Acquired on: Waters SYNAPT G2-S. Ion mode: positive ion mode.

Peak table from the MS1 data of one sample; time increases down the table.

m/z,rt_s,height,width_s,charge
786.003,830,7.1e3,34,-
808.145,830,6.9e3,39,-
803.235,830,6.5e3,26,-
849.606,830,5.9e3,30,-
841.749,830,5.6e3,51,-
809.294,830,5.5e3,26,-
845.452,830,5.2e3,47,-
847.249,830,4.9e3,30,-
801.196,830,4.5e3,63,-
842.792,830,4.3e3,30,-
803.192,830,4.1e3,46,-
764.770,830,3.9e3,30,2
785.989,835,1.2e4,21,-
832.407,835,1.2e4,34,2
841.351,835,9.9e3,30,-
786.194,835,9.7e3,39,-
840.304,835,9.3e3,30,-
841.396,835,9.0e3,60,1
801.386,835,9.0e3,52,-
841.450,835,8.8e3,44,2
838.503,835,8.6e3,21,-
805.998,835,8.4e3,35,-
839.866,835,8.1e3,21,-
767.005,835,7.4e3,52,-
840.415,835,7.0e3,56,-
803.712,835,6.9e3,39,-
801.430,835,6.5e3,46,3
804.008,835,6.3e3,47,-
801.286,835,6.1e3,30,-
765.047,835,6.0e3,26,3
803.942,835,5.9e3,34,-
800.813,835,5.8e3,60,-
764.866,835,5.8e3,30,2
801.245,835,5.7e3,34,-
756.125,835,5.3e3,35,-
763.586,835,5.1e3,26,2
811.008,835,4.5e3,44,-
846.503,835,4.4e3,48,-
766.874,839,8.2e3,44,-
809.099,839,6.5e3,34,-
840.453,839,6.1e3,76,-
843.406,839,5.0e3,51,-
770.425,843,1.0e4,30,-
809.793,843,9.3e3,26,-
770.273,843,7.7e3,26,-
809.143,843,7.6e3,51,-
770.182,843,7.3e3,26,-
810.897,843,7.1e3,34,-
809.991,843,7.0e3,39,-
763.193,843,6.5e3,39,-
810.049,843,5.7e3,65,-
810.942,843,5.3e3,26,-
809.955,843,5.0e3,39,-
806.046,843,3.3e3,30,-
800.423,848,5.5e3,25,-
841.113,848,4.8e3,64,-
838.401,848,4.7e3,42,-
843.657,848,3.3e3,60,-
785.188,852,1.1e4,17,-
803.428,852,3.8e3,39,-
764.110,852,2.9e3,47,-
762.124,857,9.0e3,34,-
763.285,857,8.8e3,56,-
830.052,857,6.0e3,21,-
808.911,857,5.5e3,42,-
839.415,857,5.4e3,39,-
803.910,857,4.6e3,26,-
814.272,860,7.9e3,21,-
803.799,860,5.9e3,30,-
814.202,860,5.5e3,46,-
764.995,860,5.3e3,30,-
763.219,860,4.9e3,82,-
761.836,860,4.7e3,21,-
814.133,865,4.8e3,34,-
849.559,865,3.9e3,39,-
842.562,865,3.1e3,26,-
841.500,865,2.9e3,34,-
815.792,869,4.5e3,46,-
815.910,869,3.7e3,35,-
822.432,873,8.9e3,30,-
763.274,873,6.2e3,42,-
814.870,873,4.9e3,42,-
822.176,873,4.8e3,16,-
844.940,873,4.2e3,35,-
828.424,873,3.5e3,51,-
820.303,878,7.2e3,21,-
763.659,878,4.4e3,39,-
846.144,878,3.2e3,30,-
827.297,878,3.1e3,21,-
842.647,878,2.8e3,30,-
785.133,881,8.6e3,21,-
840.696,881,5.5e3,26,-
763.517,881,4.2e3,42,-
832.090,881,2.8e3,42,-
840.555,886,5.1e3,30,-
825.604,886,5.0e3,25,-
781.302,886,4.4e3,30,-
825.438,886,4.2e3,35,-
845.429,886,3.8e3,35,-
818.213,886,3.6e3,38,-
